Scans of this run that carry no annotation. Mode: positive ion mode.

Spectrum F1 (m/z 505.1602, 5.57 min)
123.0675 15
167.0172 11
181.0334 7
215.0213 17
264.0131 4
291.1466 100
503.1429 6
505.1583 22

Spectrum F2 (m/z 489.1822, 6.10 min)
123.0680 8
169.0336 3
199.0442 19
230.1181 4
261.1002 4
291.1472 100
487.1524 10
489.1805 11

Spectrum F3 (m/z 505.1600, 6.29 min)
123.0672 11
167.0174 4
181.0325 8
215.0209 15
230.1166 3
261.0998 4
291.1463 100
503.1421 6
505.1557 10

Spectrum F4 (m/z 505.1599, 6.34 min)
123.0673 10
167.0175 3
181.0323 7
215.0205 12
230.1174 4
261.1001 4
291.1464 100
503.1417 7
505.1582 11

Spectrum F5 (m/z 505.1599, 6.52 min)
123.0676 8
167.0177 2
181.0333 7
215.0210 12
230.1177 4
245.1047 2
261.0997 4
275.1155 3
291.1467 100
292.1496 15
503.1420 2
505.1568 7

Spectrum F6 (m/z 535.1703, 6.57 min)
123.0675 9
183.0487 37
197.0276 3
211.0447 7
230.0079 5
245.0315 48
246.0354 4
291.1465 100

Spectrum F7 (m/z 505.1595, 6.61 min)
123.0673 12
167.0182 3
181.0330 9
215.0211 15
230.1175 4
261.1004 5
291.1463 100
317.0540 5
503.1414 13
505.1535 10

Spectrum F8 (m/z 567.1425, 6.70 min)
123.0676 5
210.9897 3
213.0038 4
243.9698 42
245.9651 4
258.9932 8
261.9799 6
277.0035 66
291.1465 100
567.1386 42

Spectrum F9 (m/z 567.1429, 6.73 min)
123.0674 4
213.0050 3
243.9694 39
245.9655 3
258.9930 7
261.9800 5
277.0031 58
291.1463 100
567.1388 49

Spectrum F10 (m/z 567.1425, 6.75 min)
123.0678 5
243.9696 42
258.9935 9
277.0031 64
291.1466 100
567.1394 46

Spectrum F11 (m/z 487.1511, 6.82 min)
169.0334 13
393.1378 9
411.0972 5
457.1019 26
471.1155 11
487.1489 100

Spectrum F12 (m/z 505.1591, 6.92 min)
123.0677 16
167.0174 5
181.0328 12
215.0215 15
261.1002 7
291.1472 100
503.1420 20
505.1547 30

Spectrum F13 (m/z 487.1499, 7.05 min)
319.0679 2
393.1393 14
411.0958 7
429.1067 6
442.0753 3
453.1053 4
457.1006 38
472.1228 16
487.1469 100

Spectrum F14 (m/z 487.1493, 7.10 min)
320.0766 1
378.1161 1
383.1000 1
393.1389 16
409.1331 3
411.0958 6
426.1183 5
427.1186 1
429.1058 6
442.0780 3
443.1199 3
453.1062 5
457.1004 45
472.1231 18
487.1472 100

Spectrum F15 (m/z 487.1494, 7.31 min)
163.9618 1
264.9907 1
319.0714 1
378.1167 2
393.1405 12
409.1350 2
411.0968 9
426.1200 4
427.0929 2
429.1077 6
439.1462 12
443.1215 3
453.1074 6
457.1022 31
471.1175 14
487.1486 100

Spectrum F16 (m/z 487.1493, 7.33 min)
163.9599 2
264.9918 3
320.0773 2
378.1145 1
393.1388 13
411.0950 10
426.1176 5
427.0925 2
429.1050 6
439.1431 13
443.1187 4
453.1047 6
457.1000 35
471.1161 15
487.1467 100

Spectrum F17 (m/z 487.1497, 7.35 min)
163.9606 14
181.9714 7
191.9667 5
264.9907 13
266.9891 5
393.1391 13
411.0965 8
426.1195 4
439.1451 12
441.1055 3
457.1017 36
471.1158 16
487.1479 100

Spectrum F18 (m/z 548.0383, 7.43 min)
88.0222 7
181.0879 41
199.0259 30
227.0214 26
261.0095 44
291.1471 100
363.0421 35
364.0454 5
367.0152 4
474.1408 38
521.1378 10

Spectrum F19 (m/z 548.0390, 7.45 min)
88.0226 6
181.0873 33
199.0264 28
227.0210 22
261.0093 40
262.0105 3
291.1469 100
363.0424 26
459.1162 12
474.1393 29
500.0335 3
521.1343 9

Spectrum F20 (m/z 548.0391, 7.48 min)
123.0678 7
181.0872 3
199.0260 30
211.9974 12
227.0211 24
245.9853 10
261.0087 43
262.0113 2
291.1465 100

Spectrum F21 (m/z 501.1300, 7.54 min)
131.0181 5
215.0200 4
440.0976 11
453.1234 17
471.0807 31
485.0970 11
501.1257 100

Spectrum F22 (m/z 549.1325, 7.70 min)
134.0283 7
199.0256 4
227.0199 4
261.0085 5
291.1468 14
359.1356 5
427.1450 6
455.1367 7
469.0986 7
487.1108 9
501.0736 12
531.1201 9
549.1288 100

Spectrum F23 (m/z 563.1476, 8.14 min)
181.0873 100
182.0910 9
201.0799 2
232.0987 18
300.0311 19
315.0391 3
332.9941 5
348.0191 4
363.0416 91
501.0738 2
517.1069 2
531.1201 11
533.1071 4
563.1446 87

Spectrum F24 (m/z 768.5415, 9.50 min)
376.2609 44
393.2871 14
398.2427 100

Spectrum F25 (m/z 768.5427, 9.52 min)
376.2611 41
393.2873 15
398.2426 100

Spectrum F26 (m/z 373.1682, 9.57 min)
119.0504 13
125.0721 16
209.1302 85
218.1305 45
292.2036 100
302.1877 84

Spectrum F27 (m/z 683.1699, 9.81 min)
181.0872 100
232.0982 18
420.0509 15
468.0393 3
483.0621 33
651.1400 7
683.1627 65

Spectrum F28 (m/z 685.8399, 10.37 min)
70.0657 5
120.0817 13
136.0777 15
685.8364 100

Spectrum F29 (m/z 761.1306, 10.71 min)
181.0872 54
232.0992 10
271.0662 21
275.9414 4
290.9651 11
439.1446 13
471.1695 10
729.0942 6
761.1229 100

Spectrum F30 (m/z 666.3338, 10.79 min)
70.0656 6
120.0817 16
136.0771 16
233.1657 5
666.3297 100

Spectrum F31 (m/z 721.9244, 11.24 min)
86.0973 10
130.0659 11
132.0818 8
159.0929 100
171.1504 8
199.1457 14
231.1138 40
248.1408 62
258.1615 2
272.1770 14
286.1565 6
298.2138 5
300.1715 31
361.2250 7
399.2394 6
413.2554 4
486.2508 6
498.3076 3
547.3040 7
597.3787 3
599.3350 3
660.3873 4
691.8951 20
721.9190 47

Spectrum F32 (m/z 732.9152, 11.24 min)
72.0812 45
130.0664 17
159.0930 100
171.1507 96
199.1456 92
231.1142 42
248.1408 33
258.1614 10
298.2137 12
722.4189 8

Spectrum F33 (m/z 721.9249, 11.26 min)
86.0971 10
130.0663 12
132.0818 9
141.1037 3
159.0929 100
171.1506 8
187.0879 7
199.1457 14
231.1143 42
248.1408 60
258.1615 3
272.1774 15
286.1567 6
298.2136 6
300.1722 30
361.2244 8
385.2236 3
399.2411 7
413.2557 5
484.2930 4
486.2508 8
498.3086 4
547.3037 7
597.3768 4
599.3350 3
660.3872 5
691.8951 20
721.9202 46

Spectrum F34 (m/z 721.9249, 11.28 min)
130.0662 13
132.0817 7
141.1038 4
159.0929 100
171.1509 8
187.0879 9
199.1461 14
231.1144 41
248.1409 58
258.1611 3
272.1773 15
286.1566 5
298.2143 5
300.1726 27
361.2256 7
399.2410 6
413.2559 5
484.2927 4
486.2511 6
498.3080 3
547.3030 6
597.3751 3
599.3340 3
660.3870 4
691.3931 18
721.9194 44

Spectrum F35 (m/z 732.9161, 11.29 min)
72.0810 12
130.0668 5
159.0931 36
171.1506 32
199.1454 39
231.1147 14
248.1413 10
272.1760 4
298.2150 5
732.9106 100

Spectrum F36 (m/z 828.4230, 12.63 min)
86.0966 15
159.0928 100
231.1140 30
248.1405 48
272.1782 10
300.1716 14
301.1741 3
361.2252 5
510.2075 4
797.3902 25
809.3731 4
828.4183 53

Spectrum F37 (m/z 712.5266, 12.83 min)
193.1173 2
239.1425 3
329.2361 10
366.2540 58
369.2620 100
539.3882 37

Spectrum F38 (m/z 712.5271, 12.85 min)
239.1413 3
329.2363 9
338.2407 2
366.2543 63
369.2621 100
539.3883 28

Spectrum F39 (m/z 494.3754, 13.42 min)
85.1020 4
112.0291 100
121.0346 10
131.0021 10
223.0501 29
224.1374 26
281.1805 7
299.1905 6
336.2436 89
373.2274 9
494.3743 15

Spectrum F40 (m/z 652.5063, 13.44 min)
112.0290 10
224.1363 49
336.2431 64
339.2515 100
373.2276 4
494.3726 36

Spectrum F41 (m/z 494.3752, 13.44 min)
95.0861 4
112.0289 100
121.0342 10
131.0023 11
223.0499 34
224.1368 32
281.1800 10
336.2433 89
373.2270 10
494.3717 13

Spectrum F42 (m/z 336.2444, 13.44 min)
75.0097 11
95.0858 9
112.0288 100
131.0027 86
224.1363 42
281.1809 32
299.1913 26
336.2435 70

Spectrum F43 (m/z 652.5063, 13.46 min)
112.0291 10
224.1363 52
336.2433 62
339.2513 100
373.2274 4
494.3727 34

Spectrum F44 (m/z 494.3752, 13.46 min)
71.0855 3
95.0857 4
112.0290 100
131.0027 13
223.0504 33
281.1798 9
299.1914 8
336.2432 92
373.2276 12
494.3727 13

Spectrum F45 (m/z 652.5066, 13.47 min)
112.0289 14
224.1363 47
336.2433 52
339.2513 100
494.3722 30

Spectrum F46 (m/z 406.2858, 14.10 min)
95.0863 7
131.0025 100
223.0501 19
406.2844 61

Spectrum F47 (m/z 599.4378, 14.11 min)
95.0859 5
131.0026 24
223.0496 79
406.2847 35
599.4351 100

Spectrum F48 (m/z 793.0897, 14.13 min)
223.0502 4
406.2857 20
409.2924 100
599.4343 16

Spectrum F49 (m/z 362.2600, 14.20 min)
93.0706 18
112.0287 93
131.0025 94
149.0134 28
251.2399 15
307.1953 98
325.2062 79
362.2582 100

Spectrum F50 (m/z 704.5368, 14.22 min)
237.1443 11
307.1956 3
325.2054 2
362.2589 34
365.2671 100
381.2329 2
533.3962 21

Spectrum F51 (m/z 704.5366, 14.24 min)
237.1443 10
307.1954 3
325.2065 2
362.2594 31
365.2672 100
381.2318 2
533.3967 21

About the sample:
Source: Burkholderia cenocepacia
Acquired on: impact II
Medium: SCFM2
Time: 24 h
Extract: ethyl acetate liquid-liquid
Strain: C5424
Dose: 30 uM
Study: Burkholderia trimethoprim SCFM2vsLB
Keywords: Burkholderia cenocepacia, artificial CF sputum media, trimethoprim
